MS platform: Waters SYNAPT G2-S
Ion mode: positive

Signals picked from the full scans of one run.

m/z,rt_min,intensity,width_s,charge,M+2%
189.9431,0.43,3.9e2,16,-,-
312.8432,0.51,1.4e2,20,-,-
280.0928,0.71,9.5e2,20,-,-
116.0709,0.71,5.7e2,17,-,-
130.0506,0.77,1.3e3,23,-,-
171.1496,0.84,1.3e3,40,-,-
123.0445,0.84,1.1e3,13,-,-
148.9330,0.90,1.1e3,16,-,-
184.9797,0.90,1.1e3,15,-,-
135.9274,0.90,4.7e2,33,-,-
254.8251,0.90,4.1e2,16,-,-
132.1023,0.90,3.8e2,16,-,-
157.9663,0.98,1.7e3,15,-,-
189.0078,0.98,1.2e3,15,-,-
110.9763,0.98,1.2e3,23,-,-
167.9181,0.98,9.4e2,16,-,-
350.0850,0.98,9.0e2,15,-,-
161.9620,0.98,8.4e2,12,-,-
208.9446,0.98,8.3e2,16,-,-
131.9517,0.98,5.9e2,20,-,-
143.0022,0.98,5.7e2,16,-,-
100.9917,0.98,5.0e2,28,-,-
264.9360,0.98,4.8e2,15,-,-
220.1148,0.98,3.1e2,23,-,-
133.9668,0.98,3.0e2,23,-,-
143.0736,1.04,2.0e3,12,-,-
130.0657,1.04,1.7e3,12,-,-
233.9825,1.04,1.6e3,20,-,-
142.0654,1.04,1.5e3,16,-,-
117.0576,1.04,1.5e3,20,-,-
215.9718,1.04,1.5e3,20,-,-
154.9674,1.04,1.3e3,20,-,-
113.9406,1.04,1.1e3,16,-,-
115.0548,1.04,1.0e3,23,-,-
158.9967,1.04,8.9e2,25,-,-
197.9615,1.04,7.4e2,41,-,-
173.9618,1.04,5.8e2,28,-,-
185.8832,1.04,4.9e2,53,-,-
155.9746,1.04,4.3e2,33,-,-
180.1027,1.04,4.3e2,20,-,-
126.9486,1.04,4.3e2,20,-,-
167.9742,1.04,4.1e2,25,-,-
254.9940,1.04,4.1e2,28,-,-
265.0211,1.04,3.9e2,28,-,-
114.9486,1.04,3.6e2,48,-,-
139.9554,1.04,3.1e2,20,-,-
276.9765,1.04,1.9e2,28,-,-
133.9282,1.10,1.3e3,28,-,-
133.0854,1.10,9.1e2,23,-,-
111.9688,1.10,8.0e2,79,-,-
115.9575,1.10,3.8e2,33,-,-
205.0021,1.10,3.8e2,25,-,-
282.2209,1.10,3.5e2,89,-,-
293.8547,1.10,3.3e2,32,-,-
144.9816,1.10,2.9e2,20,-,-
156.0104,1.18,1.1e3,31,-,-
128.9867,1.18,1.1e3,32,-,-
114.9607,1.18,4.7e2,31,-,-
112.9881,1.18,3.8e2,25,-,-
203.8939,1.18,3.1e2,25,-,-
207.9677,1.18,2.9e2,33,-,-
130.9796,1.23,1.6e3,36,-,-
156.9752,1.23,7.9e2,31,-,-
112.9691,1.23,7.9e2,32,-,-
270.0213,1.23,6.5e2,36,-,-
253.9913,1.23,5.9e2,28,-,-
193.9317,1.23,5.5e2,21,-,-
174.9920,1.23,5.4e2,28,-,-
110.0099,1.23,4.7e2,20,-,-
252.0121,1.23,4.3e2,28,-,-
135.9460,1.23,3.4e2,31,-,-
312.0679,1.23,3.2e2,16,-,-
285.9446,1.23,2.3e2,36,-,-
278.8333,1.23,2.2e2,41,-,-
100.9326,1.31,8.8e2,59,-,-
173.9312,1.31,8.6e2,40,-,-
156.0241,1.31,8.0e2,28,-,-
118.9434,1.31,6.6e2,25,-,-
139.9639,1.31,5.8e2,64,-,-
139.0085,1.31,4.5e2,36,-,-
239.9375,1.31,4.4e2,23,-,-
143.9595,1.31,3.7e2,56,-,-
142.9802,1.31,3.5e2,36,-,-
185.9854,1.31,3.4e2,33,-,-
160.9895,1.31,2.8e2,25,-,-
144.9927,1.31,2.8e2,48,-,-
234.9526,1.31,2.7e2,36,-,-
195.1004,1.31,2.5e2,28,-,-
276.9097,1.31,1.9e2,44,-,-
339.8318,1.31,1.6e2,48,-,-
145.9540,1.31,1.3e2,28,-,-
113.9771,1.37,1.9e3,63,-,-
116.9744,1.37,7.3e2,52,-,-
208.9564,1.37,6.6e2,36,-,-
269.9181,1.37,6.5e2,59,-,-
156.0426,1.37,4.7e2,56,-,-
347.9986,1.37,4.0e2,28,-,-
189.9461,1.37,4.0e2,64,-,-
228.8925,1.37,3.9e2,36,-,-
301.0748,1.37,3.8e2,35,-,-
136.9311,1.37,3.7e2,76,-,-
127.9801,1.37,3.5e2,71,-,-
230.9004,1.37,3.3e2,44,-,-
134.9426,1.37,3.3e2,36,-,-
251.9115,1.37,2.9e2,40,-,-
231.8934,1.37,2.3e2,28,-,-
140.9632,1.37,2.2e2,33,-,-
131.9742,1.37,2.0e2,48,-,-
339.9210,1.37,1.9e2,20,-,-
367.8333,1.37,1.7e2,40,-,-
116.9320,1.37,1.5e2,44,-,-
218.8677,1.45,7.3e2,61,-,-
160.9649,1.45,6.0e2,59,-,-
279.8671,1.45,4.7e2,41,-,-
328.9676,1.45,4.5e2,36,-,-
131.9874,1.45,3.1e2,44,-,-
250.9909,1.45,3.0e2,48,-,-
136.9331,1.45,2.8e2,48,-,-
258.8860,1.45,2.5e2,56,-,-
253.9564,1.45,2.5e2,43,-,-
325.8639,1.45,2.5e2,41,-,-
219.8979,1.45,2.4e2,40,-,-
375.8512,1.45,2.0e2,36,-,-
215.9177,1.45,1.8e2,28,-,-
150.9150,1.51,1.4e3,59,-,-
305.9523,1.51,9.3e2,44,-,-
192.9420,1.51,7.7e2,36,-,-
168.9255,1.51,4.9e2,52,-,-
237.9607,1.51,4.7e2,40,-,-
216.9416,1.51,3.4e2,56,-,-
392.8123,1.51,2.0e2,41,-,-
229.8998,1.56,1.6e3,52,-,-
114.9649,1.56,6.7e2,43,-,-
278.9853,1.56,3.2e2,40,-,-
348.8873,1.56,2.8e2,36,-,-
195.1213,1.56,2.6e2,76,-,-
347.9051,1.56,1.2e2,31,-,-
269.9132,1.64,1.3e3,23,-,-
288.9409,1.64,5.1e2,41,-,-
357.8420,1.64,4.6e2,41,-,-
411.7571,1.64,3.6e2,36,-,-
255.8803,1.64,3.0e2,24,-,-
402.8057,1.64,2.0e2,24,-,-
297.8757,1.64,1.8e2,40,-,-
363.8615,1.64,1.8e2,31,-,-
225.9127,1.64,1.6e2,31,-,-
219.9364,1.70,6.9e2,49,-,-
178.9099,1.70,6.1e2,24,-,-
192.9391,1.70,4.0e2,68,-,-
237.9364,1.70,2.9e2,24,-,-
396.7895,1.70,2.8e2,20,-,-
266.1235,1.70,1.7e2,28,-,-
211.8941,1.70,1.5e2,31,-,-
251.9075,1.78,5.6e2,49,-,-
291.8596,1.78,3.7e2,61,-,-
153.0080,1.78,2.8e2,56,-,-
285.8789,1.78,2.1e2,36,-,-
280.0965,1.78,1.7e2,28,-,-
275.8890,1.84,4.7e2,63,-,-
193.9399,1.84,3.6e2,48,-,-
193.9286,1.84,3.6e2,40,-,-
273.8908,1.84,3.6e2,40,-,-
241.8829,1.84,3.5e2,61,-,-
317.8546,1.84,2.8e2,36,-,-
288.9242,1.84,2.6e2,43,-,-
172.8615,1.84,2.6e2,84,-,-
248.9045,1.84,1.9e2,24,-,-
303.8836,1.84,1.3e2,24,-,-
445.8040,1.84,1.2e2,24,-,-
103.0547,1.91,1.5e3,12,-,-
194.1181,1.91,1.4e3,173,-,-
166.0857,1.91,1.1e3,20,-,-
381.0793,1.91,5.1e2,64,-,-
223.9801,1.91,4.1e2,15,-,-
178.1228,1.91,3.5e2,16,-,-
155.9875,1.91,3.3e2,28,-,-
263.9075,1.91,2.6e2,33,-,-
115.9805,1.91,2.5e2,89,-,-
189.0445,1.97,1.4e3,28,-,-
253.9894,1.97,5.0e2,20,-,-
169.0170,1.97,4.0e2,28,-,-
143.0390,1.97,3.8e2,15,-,-
213.1099,2.03,2.0e3,23,-,-
251.1250,2.03,1.3e3,20,-,-
245.1363,2.03,5.9e2,40,-,-
152.0705,2.03,5.6e2,16,-,-
267.1346,2.03,3.1e2,59,-,-
234.8623,2.03,2.6e2,28,-,-
266.9114,2.03,2.4e2,72,-,-
327.1952,2.03,1.4e2,28,-,-
305.8640,2.03,1.3e2,40,-,-
159.0922,2.11,1.1e3,20,-,-
201.0734,2.11,1.1e3,12,-,-
187.0962,2.11,6.7e2,13,-,-
130.0658,2.11,5.5e2,25,-,-
136.0755,2.11,2.0e2,36,-,-
311.8379,2.11,1.9e2,48,-,-
116.9688,2.17,1.5e3,16,-,-
459.1765,2.17,1.5e3,25,-,-
251.8998,2.17,7.1e2,40,-,-
220.1117,2.17,6.1e2,28,-,-
241.8849,2.17,4.9e2,76,-,-
231.1211,2.17,4.1e2,25,-,-
142.9868,2.17,2.7e2,25,-,-
288.9198,2.17,2.4e2,25,-,-
125.9730,2.17,1.9e2,68,-,-
114.9616,2.17,1.8e2,20,-,-
407.1886,2.24,1.6e3,16,-,-
171.1002,2.24,1.1e3,13,-,-
133.0863,2.24,1.1e3,28,-,-
267.1199,2.24,9.0e2,51,-,-
275.1460,2.24,8.5e2,16,-,-
177.1129,2.24,7.0e2,31,-,-
195.0994,2.24,4.1e2,28,-,-
211.0946,2.24,3.2e2,40,-,-
220.9367,2.24,2.7e2,69,-,-
292.8591,2.24,1.7e2,23,-,-
114.0923,2.30,7.1e2,44,-,-
197.9106,2.30,6.3e2,23,-,-
253.1051,2.30,5.1e2,31,-,-
385.8410,2.30,2.6e2,92,-,-
207.0636,2.30,2.5e2,23,-,-
138.9728,2.30,2.1e2,84,-,-
138.9849,2.30,2.0e2,44,-,-
281.1347,2.30,1.9e2,28,-,-
145.1046,2.30,1.8e2,35,-,-
257.0994,2.38,1.1e3,12,-,-
371.2279,2.38,8.0e2,28,-,-
130.0084,2.38,2.4e2,40,-,-
142.9666,2.44,8.0e2,25,-,-
209.9429,2.44,4.3e2,43,-,-
149.0240,2.44,2.2e2,53,-,-
654.3275,2.44,2.0e2,28,-,-
227.0886,2.50,1.4e3,23,-,-
251.1259,2.50,1.4e3,48,-,-
152.9223,2.50,3.2e2,48,-,-
185.9268,2.50,3.2e2,84,-,-
133.0647,2.50,2.9e2,31,-,-
169.0862,2.50,2.9e2,33,-,-
273.1309,2.50,2.6e2,23,-,-
105.9641,2.50,2.5e2,104,-,-
285.8777,2.50,2.3e2,61,-,-
210.1123,2.50,2.2e2,56,-,-
149.9551,2.50,2.2e2,28,-,-
188.0741,2.57,1.9e3,15,-,-
459.2800,2.57,1.7e3,28,-,-
335.9942,2.57,1.1e3,16,-,-
123.0811,2.57,9.6e2,16,-,-
258.0186,2.57,5.4e2,40,-,-
288.9231,2.57,4.5e2,25,-,-
194.0036,2.57,3.6e2,23,-,-
780.5910,2.57,2.9e2,21,-,-
151.0765,2.57,2.8e2,36,-,-
220.9285,2.57,2.1e2,36,-,-
285.1302,2.63,1.3e3,36,-,-
414.2693,2.63,7.3e2,115,-,-
291.8619,2.63,4.2e2,84,-,-
780.7890,2.63,4.0e2,28,-,-
227.1278,2.63,3.8e2,28,-,-
347.2041,2.63,3.8e2,21,-,-
238.9386,2.63,2.7e2,36,-,-
650.6550,2.63,2.5e2,36,-,-
128.9718,2.63,2.3e2,79,-,-
216.9360,2.63,2.0e2,40,-,-
140.9610,2.63,1.9e2,59,-,-
188.9385,2.71,5.9e2,48,-,-
271.1156,2.71,4.8e2,40,-,-
259.1530,2.71,4.7e2,33,-,-
391.2291,2.71,4.3e2,16,-,-
209.1149,2.71,4.2e2,40,-,-
296.9054,2.71,2.5e2,112,-,-
182.9625,2.71,2.5e2,77,-,-
117.9601,2.77,9.0e2,68,-,-
784.3930,2.77,6.2e2,25,-,-
784.5886,2.77,5.5e2,16,-,-
272.0339,2.77,4.4e2,31,-,-
282.2216,2.77,3.5e2,40,-,-
316.9940,2.77,3.1e2,21,-,-
234.8648,2.77,2.5e2,36,-,-
459.2317,2.77,1.6e2,23,-,-
182.9350,2.77,1.6e2,76,-,-
211.1448,2.85,9.6e2,25,-,-
271.1529,2.85,6.1e2,15,-,-
295.1503,2.85,4.2e2,56,-,-
243.8951,2.85,3.3e2,44,-,-
175.0729,2.85,2.8e2,31,-,-
193.9490,2.85,2.3e2,87,-,-
119.9573,2.85,1.6e2,79,-,-
265.8999,2.85,1.6e2,28,-,-
441.1684,2.85,1.5e2,33,-,-
207.1001,2.91,5.9e2,53,-,-
101.9652,2.91,3.6e2,133,-,-
310.9383,2.91,3.4e2,115,-,-
308.8677,2.91,3.1e2,25,-,-
193.0867,2.91,1.4e2,56,-,-
755.3701,2.96,1.3e3,28,-,-
142.9668,2.96,1.2e3,212,-,-
172.9775,2.96,8.1e2,84,-,-
755.1236,2.96,7.0e2,59,2,-
191.9313,2.96,5.3e2,99,-,-
135.9927,2.96,4.8e2,84,-,-
217.8609,2.96,3.0e2,127,-,-
156.9654,2.96,2.4e2,36,-,-
116.9696,2.96,2.1e2,25,-,-
205.0824,3.04,4.0e2,36,-,-
237.9347,3.04,3.7e2,23,-,-
234.9446,3.04,3.1e2,41,-,-
248.9036,3.04,2.6e2,80,-,-
176.9349,3.04,2.2e2,56,-,-
309.1724,3.04,2.2e2,28,-,-
265.1046,3.04,1.9e2,48,-,-
199.0944,3.04,1.8e2,64,-,-
201.1128,3.10,8.9e2,28,-,-
102.0137,3.10,8.1e2,160,-,-
138.9641,3.10,5.8e2,143,-,-
197.9166,3.10,5.2e2,23,-,-
205.0850,3.10,4.4e2,59,-,-
213.8896,3.10,3.4e2,179,-,-
130.0094,3.10,2.9e2,53,-,-
252.8972,3.10,2.3e2,28,-,-
318.8539,3.10,1.9e2,33,-,-
140.9721,3.10,1.4e2,44,-,-
247.8896,3.18,3.9e2,43,-,-
141.0714,3.18,1.8e2,31,-,-
142.9849,3.18,1.2e2,28,-,-
243.1202,3.23,7.0e2,20,-,-
755.8679,3.23,5.0e2,28,-,-
201.8876,3.23,4.6e2,91,-,-
251.9049,3.23,4.4e2,20,-,-
385.8433,3.23,3.7e2,25,-,-
177.1279,3.23,2.9e2,140,-,-
185.8858,3.23,2.9e2,132,-,-
149.9265,3.23,2.8e2,69,-,-
144.9824,3.23,1.9e2,84,-,-
267.9527,3.23,1.2e2,40,-,-
166.0849,3.23,1.2e2,23,-,-
263.8964,3.23,1.2e2,40,-,-
309.9372,3.31,1.6e3,252,-,-
263.9022,3.31,5.6e2,20,-,-
247.8933,3.31,5.1e2,188,-,-
262.8585,3.31,3.8e2,99,-,-
169.9332,3.31,3.0e2,81,-,-
367.8268,3.31,2.9e2,155,-,-
221.1157,3.31,2.7e2,28,-,-
325.8681,3.31,2.3e2,36,-,-
192.9491,3.37,1.8e3,248,-,-
439.1688,3.37,4.6e2,28,-,-
780.5864,3.37,3.6e2,28,-,-
230.1444,3.37,3.3e2,33,-,-
381.2246,3.37,3.1e2,48,-,-
225.9118,3.37,2.4e2,160,-,-
105.9551,3.37,2.0e2,43,-,-
780.3881,3.37,1.8e2,31,-,-
279.1574,3.37,1.8e2,48,-,-
499.1909,3.43,5.3e2,16,-,-
241.8846,3.43,4.4e2,48,-,-
166.9592,3.43,4.1e2,143,-,-
137.9647,3.43,3.8e2,72,-,-
210.9414,3.43,3.2e2,96,-,-
288.8645,3.43,2.8e2,63,-,-
167.1071,3.43,2.7e2,33,-,-
781.1809,3.43,2.5e2,20,-,-
152.9814,3.43,2.4e2,35,-,-
228.8877,3.43,1.9e2,41,-,-
323.1450,3.43,1.5e2,44,-,-
131.9511,3.51,6.1e2,107,-,-
241.0673,3.51,5.1e2,28,-,-
158.1905,3.51,4.8e2,23,-,-
130.0657,3.51,3.7e2,20,-,-
309.1670,3.51,2.8e2,124,-,-
146.0605,3.51,2.4e2,28,-,-
118.0655,3.51,2.0e2,48,-,-
211.9247,3.51,1.8e2,31,-,-
184.8855,3.57,1.0e3,244,-,-
140.9934,3.57,4.4e2,33,-,-
288.9202,3.57,3.0e2,89,-,-
206.9498,3.57,2.6e2,56,-,-
216.9415,3.57,1.6e2,28,-,-
112.9780,3.57,1.1e2,33,-,-
158.9620,3.64,1.7e3,273,-,-
155.0527,3.64,5.9e2,16,-,-
287.9196,3.64,3.8e2,36,-,-
263.9054,3.64,3.7e2,20,-,-
285.8815,3.70,4.4e2,41,-,-
755.6129,3.70,3.8e2,28,-,-
243.1202,3.70,3.6e2,25,-,-
391.2322,3.70,2.8e2,35,-,-
193.9495,3.70,2.5e2,72,-,-
252.9026,3.70,2.3e2,28,-,-
375.8509,3.70,2.2e2,77,-,-
236.1662,3.70,1.9e2,23,-,-
231.9605,3.70,1.9e2,20,-,-
104.9561,3.70,1.6e2,25,-,-
279.8649,3.78,6.2e2,33,-,-
201.8877,3.78,5.0e2,41,-,-
242.8913,3.78,3.5e2,112,-,-
220.9338,3.78,2.8e2,84,-,-
201.8655,3.78,2.6e2,72,-,-
258.8859,3.78,2.4e2,56,-,-
193.9433,3.78,2.3e2,28,-,-
